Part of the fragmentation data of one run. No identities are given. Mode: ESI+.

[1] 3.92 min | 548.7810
  136.075 = 727
  137.079 = 104
  229.153 = 71
  235.142 = 999
  236.146 = 146
  256.144 = 339
  263.140 = 224
  284.137 = 261
  417.715 = 279
  418.218 = 265

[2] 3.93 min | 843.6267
  187.144 = 23
  276.121 = 22
  303.169 = 31
  382.165 = 23
  635.165 = 21
  674.704 = 26
  686.173 = 20
  829.102 = 26
  832.840 = 29
  843.628 = 999

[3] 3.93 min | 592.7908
  110.072 = 68
  120.081 = 117
  162.090 = 38
  171.112 = 43
  183.110 = 76
  207.109 = 999
  208.115 = 110
  229.117 = 72
  235.104 = 215
  282.141 = 37

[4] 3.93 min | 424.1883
  110.073 = 53
  124.074 = 121
  130.089 = 33
  132.082 = 52
  138.090 = 37
  166.087 = 33
  179.090 = 40
  180.100 = 999
  181.101 = 105
  303.171 = 41

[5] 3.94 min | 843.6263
  204.091 = 18
  218.118 = 15
  256.069 = 15
  301.117 = 18
  360.146 = 14
  401.177 = 14
  526.264 = 16
  775.554 = 15
  839.884 = 14
  843.623 = 999

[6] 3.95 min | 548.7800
  132.101 = 187
  136.075 = 606
  159.090 = 124
  189.120 = 128
  235.141 = 999
  256.139 = 146
  263.136 = 430
  284.139 = 131
  417.708 = 160
  418.215 = 143

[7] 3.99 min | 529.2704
  120.080 = 999
  121.084 = 213
  156.075 = 239
  199.106 = 126
  207.111 = 515
  233.163 = 824
  234.166 = 121
  235.113 = 243
  253.128 = 408
  261.159 = 225

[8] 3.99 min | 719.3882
  169.096 = 105
  286.174 = 999
  287.177 = 130
  387.219 = 89
  607.355 = 60

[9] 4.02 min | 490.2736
  118.085 = 242
  129.101 = 179
  159.078 = 105
  159.111 = 144
  173.127 = 999
  201.121 = 339
  205.117 = 751
  226.117 = 101
  244.127 = 243
  261.156 = 97

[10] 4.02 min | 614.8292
  172.061 = 68
  201.122 = 92
  217.081 = 302
  218.090 = 72
  245.073 = 999
  246.077 = 91
  344.137 = 181
  401.159 = 78
  458.300 = 308
  571.398 = 70

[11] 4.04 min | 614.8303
  131.078 = 114
  181.059 = 105
  217.079 = 358
  245.072 = 999
  246.078 = 168
  344.143 = 335
  345.145 = 160
  401.298 = 149
  458.305 = 145
  492.792 = 92

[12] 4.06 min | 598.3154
  120.078 = 130
  136.074 = 522
  171.149 = 747
  172.152 = 94
  199.143 = 999
  205.120 = 135
  207.113 = 92
  229.156 = 111
  284.140 = 120
  499.243 = 168

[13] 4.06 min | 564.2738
  110.071 = 118
  120.081 = 268
  131.078 = 99
  173.129 = 95
  193.099 = 101
  207.115 = 209
  235.114 = 123
  237.123 = 999
  238.125 = 120
  265.110 = 168

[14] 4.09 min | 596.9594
  120.079 = 164
  136.075 = 182
  137.077 = 89
  171.144 = 103
  199.149 = 106
  207.112 = 999
  208.113 = 91
  229.154 = 91
  284.134 = 100
  362.200 = 90

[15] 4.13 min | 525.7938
  118.086 = 185
  131.081 = 124
  159.076 = 285
  159.112 = 178
  173.126 = 96
  187.105 = 128
  205.116 = 999
  206.118 = 129
  254.150 = 94
  504.277 = 114

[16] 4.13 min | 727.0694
  166.058 = 275
  232.130 = 414
  237.134 = 999
  350.217 = 719
  451.258 = 268
  516.306 = 410
  517.309 = 178
  610.386 = 162
  702.391 = 168
  703.385 = 166

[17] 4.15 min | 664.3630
  185.164 = 99
  217.078 = 185
  231.166 = 100
  245.074 = 999
  316.146 = 103
  343.159 = 131
  344.142 = 310
  401.163 = 101
  557.371 = 261
  558.366 = 112

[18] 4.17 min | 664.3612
  217.079 = 266
  231.170 = 156
  245.074 = 999
  246.075 = 96
  325.146 = 96
  344.142 = 292
  345.143 = 122
  401.159 = 147
  557.366 = 196
  664.362 = 83

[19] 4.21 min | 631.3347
  120.079 = 654
  129.102 = 112
  147.075 = 102
  159.089 = 232
  207.113 = 302
  233.162 = 999
  234.165 = 169
  237.132 = 121
  261.154 = 214
  350.210 = 116

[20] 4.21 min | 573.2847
  104.053 = 155
  120.080 = 338
  136.074 = 133
  206.100 = 208
  233.162 = 119
  237.119 = 150
  251.119 = 999
  252.116 = 120
  253.127 = 342
  279.115 = 419

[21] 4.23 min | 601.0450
  110.072 = 165
  120.080 = 999
  201.123 = 86
  207.111 = 574
  229.151 = 81
  233.163 = 675
  234.110 = 98
  234.167 = 103
  235.109 = 90
  261.158 = 191

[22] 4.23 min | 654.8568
  136.077 = 74
  185.163 = 413
  213.157 = 999
  235.143 = 162
  267.206 = 56
  312.223 = 383
  313.224 = 112
  447.293 = 56
  475.286 = 115
  551.291 = 75

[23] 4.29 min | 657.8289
  110.069 = 79
  120.080 = 718
  121.085 = 87
  207.111 = 321
  208.114 = 73
  233.163 = 999
  234.165 = 212
  235.108 = 104
  246.142 = 94
  261.158 = 258

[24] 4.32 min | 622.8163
  125.066 = 75
  136.073 = 277
  235.142 = 999
  236.145 = 80
  256.144 = 293
  263.138 = 368
  284.137 = 202
  333.066 = 116
  491.254 = 247
  491.752 = 201

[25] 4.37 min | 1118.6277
  98.059 = 72
  427.274 = 66
  490.294 = 80
  531.250 = 999
  532.259 = 164
  588.395 = 70
  694.310 = 118
  695.340 = 112
  973.556 = 81
  1118.615 = 499

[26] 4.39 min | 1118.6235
  489.302 = 61
  513.246 = 63
  531.249 = 999
  532.254 = 362
  533.258 = 98
  560.380 = 87
  588.369 = 54
  694.317 = 251
  695.313 = 77
  1118.616 = 529

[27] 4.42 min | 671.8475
  136.074 = 505
  171.146 = 414
  199.140 = 999
  200.147 = 195
  317.183 = 235
  362.201 = 217
  491.244 = 202
  491.742 = 108
  572.785 = 158
  671.848 = 150

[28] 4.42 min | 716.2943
  120.083 = 281
  229.153 = 205
  462.267 = 239
  502.246 = 121
  520.276 = 197
  538.281 = 348
  539.279 = 165
  554.241 = 145
  700.336 = 162
  716.299 = 999

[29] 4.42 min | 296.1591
  94.065 = 193
  110.059 = 145
  124.075 = 999
  125.081 = 296
  135.114 = 153
  136.074 = 460
  164.064 = 171
  180.097 = 156
  282.141 = 154
  285.155 = 538

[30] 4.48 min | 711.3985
  199.142 = 132
  199.179 = 433
  227.173 = 999
  326.241 = 846
  327.245 = 213
  397.312 = 170
  425.309 = 520
  489.304 = 152
  588.372 = 226
  711.402 = 118

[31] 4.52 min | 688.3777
  129.103 = 123
  136.077 = 110
  173.128 = 999
  174.131 = 86
  186.123 = 54
  201.122 = 312
  417.710 = 137
  473.265 = 58
  499.240 = 52
  533.319 = 55

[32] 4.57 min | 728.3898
  185.164 = 467
  213.160 = 869
  214.161 = 147
  229.153 = 149
  263.139 = 131
  312.225 = 999
  313.230 = 140
  447.295 = 211
  475.290 = 189
  728.392 = 236

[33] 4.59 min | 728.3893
  128.112 = 79
  185.164 = 381
  213.156 = 999
  235.147 = 101
  252.121 = 101
  312.224 = 950
  313.227 = 78
  314.223 = 106
  447.290 = 110
  475.280 = 170

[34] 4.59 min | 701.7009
  136.079 = 274
  147.075 = 402
  217.080 = 244
  245.075 = 999
  248.123 = 656
  256.144 = 201
  284.138 = 286
  303.169 = 219
  385.187 = 299
  531.250 = 336

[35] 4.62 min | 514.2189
  166.061 = 110
  273.124 = 122
  299.137 = 999
  300.138 = 123
  326.126 = 182
  327.128 = 227
  399.151 = 147
  427.155 = 153
  429.169 = 125
  514.217 = 185

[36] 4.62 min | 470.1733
  164.072 = 96
  166.085 = 122
  180.045 = 145
  180.099 = 65
  184.040 = 62
  198.054 = 67
  345.142 = 274
  347.103 = 999
  348.102 = 126
  348.131 = 84

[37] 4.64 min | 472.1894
  108.047 = 109
  164.070 = 130
  180.050 = 241
  181.053 = 53
  209.071 = 43
  225.107 = 45
  234.078 = 46
  329.090 = 63
  347.105 = 999
  348.109 = 215

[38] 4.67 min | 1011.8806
  412.282 = 363
  430.291 = 293
  431.303 = 124
  448.309 = 315
  449.306 = 220
  466.312 = 999
  467.309 = 160
  628.362 = 92
  650.353 = 67
  1008.548 = 61

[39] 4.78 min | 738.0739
  120.080 = 248
  129.066 = 285
  136.075 = 999
  187.070 = 374
  258.106 = 997
  313.156 = 210
  421.170 = 230
  483.781 = 194
  491.250 = 280
  533.323 = 188

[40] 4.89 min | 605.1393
  120.048 = 59
  180.055 = 999
  181.058 = 121
  285.051 = 97
  301.035 = 109
  301.075 = 61
  303.053 = 64
  303.090 = 383
  480.087 = 80
  481.090 = 81

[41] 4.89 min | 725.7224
  166.044 = 83
  173.048 = 999
  173.080 = 136
  174.044 = 93
  201.071 = 87
  283.070 = 82
  302.082 = 128
  397.138 = 136
  428.101 = 112
  651.237 = 106

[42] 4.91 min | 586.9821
  333.008 = 125
  342.986 = 125
  346.010 = 190
  348.025 = 449
  391.993 = 270
  405.999 = 224
  421.015 = 245
  463.976 = 999
  464.981 = 895
  465.988 = 335

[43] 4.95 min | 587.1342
  343.074 = 156
  344.085 = 146
  360.112 = 261
  390.082 = 165
  404.090 = 260
  419.110 = 189
  462.082 = 999
  463.088 = 891
  464.093 = 361
  587.136 = 149

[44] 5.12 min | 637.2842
  121.103 = 123
  207.109 = 203
  209.124 = 125
  299.136 = 180
  301.154 = 405
  413.166 = 188
  429.164 = 575
  430.171 = 147
  431.178 = 999
  432.178 = 370

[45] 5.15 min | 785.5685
  136.078 = 74
  237.132 = 43
  344.254 = 96
  345.270 = 42
  349.148 = 45
  361.283 = 505
  362.293 = 116
  379.294 = 999
  380.295 = 242
  451.255 = 42

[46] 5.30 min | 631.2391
  120.080 = 72
  131.079 = 74
  143.116 = 59
  241.095 = 79
  242.093 = 120
  295.111 = 63
  345.139 = 999
  346.134 = 164
  347.150 = 61
  353.158 = 70

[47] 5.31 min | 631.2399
  180.098 = 128
  191.119 = 73
  227.079 = 182
  241.090 = 130
  269.090 = 132
  271.143 = 68
  313.108 = 68
  327.124 = 86
  345.142 = 999
  346.146 = 269

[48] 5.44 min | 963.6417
  355.260 = 309
  356.265 = 125
  357.276 = 999
  358.280 = 215
  373.270 = 635
  374.279 = 94
  375.287 = 295
  391.280 = 88
  552.331 = 136
  553.343 = 52

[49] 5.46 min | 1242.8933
  373.270 = 177
  426.317 = 999
  427.320 = 267
  817.578 = 894
  818.579 = 434
  819.585 = 126
  834.602 = 500
  835.609 = 236
  836.612 = 54
  839.560 = 51

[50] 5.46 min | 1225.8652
  355.261 = 150
  373.270 = 913
  374.276 = 277
  391.287 = 87
  392.279 = 93
  799.573 = 124
  799.614 = 91
  817.581 = 999
  818.575 = 538
  819.601 = 182

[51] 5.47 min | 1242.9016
  373.269 = 132
  426.320 = 999
  427.323 = 226
  817.579 = 879
  818.585 = 412
  819.590 = 81
  834.612 = 350
  835.608 = 195
  836.603 = 49
  839.551 = 64

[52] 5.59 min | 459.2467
  103.036 = 91
  144.021 = 60
  162.110 = 999
  163.111 = 103
  172.043 = 61
  212.159 = 79
  231.088 = 59
  298.149 = 113
  316.156 = 84
  400.171 = 118

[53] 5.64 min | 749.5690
  187.104 = 82
  195.135 = 141
  201.163 = 90
  215.171 = 172
  243.211 = 90
  275.201 = 104
  339.265 = 137
  357.278 = 999
  358.280 = 410
  359.274 = 96

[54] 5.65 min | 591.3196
  151.072 = 68
  180.101 = 999
  192.110 = 60
  301.156 = 199
  302.156 = 83
  303.171 = 203
  343.166 = 122
  344.169 = 120
  464.225 = 55
  466.232 = 88

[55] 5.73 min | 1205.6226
  613.298 = 999
  614.302 = 423
  615.308 = 158
  616.309 = 49

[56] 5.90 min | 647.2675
  123.036 = 111
  255.115 = 155
  283.100 = 176
  299.136 = 999
  300.153 = 115
  327.132 = 172
  329.152 = 112
  441.162 = 125
  443.179 = 144
  647.275 = 311

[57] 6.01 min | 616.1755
  498.148 = 24
  555.169 = 21
  557.163 = 411
  558.165 = 113
  559.161 = 28
  614.178 = 69
  616.175 = 999

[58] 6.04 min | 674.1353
  120.082 = 82
  362.270 = 66
  521.132 = 117
  557.170 = 99
  594.184 = 66
  614.183 = 129
  616.176 = 999
  617.182 = 396
  618.193 = 112
  656.167 = 81

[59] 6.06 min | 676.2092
  337.229 = 131
  346.219 = 83
  437.192 = 94
  557.161 = 114
  616.175 = 999
  617.181 = 492
  618.177 = 222
  638.161 = 99
  656.172 = 126
  657.167 = 120

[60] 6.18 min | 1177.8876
  357.275 = 999
  358.278 = 268
  359.284 = 33
  375.286 = 416
  376.287 = 122
  393.297 = 73
  750.570 = 30
  785.587 = 144
  786.590 = 73

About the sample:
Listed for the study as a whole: Homo sapiens, Bacteria
MS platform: Orbitrap Fusion
Preparation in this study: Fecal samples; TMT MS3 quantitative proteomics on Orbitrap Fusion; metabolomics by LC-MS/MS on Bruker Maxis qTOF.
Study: UC Severity Multiomics MSV000082094
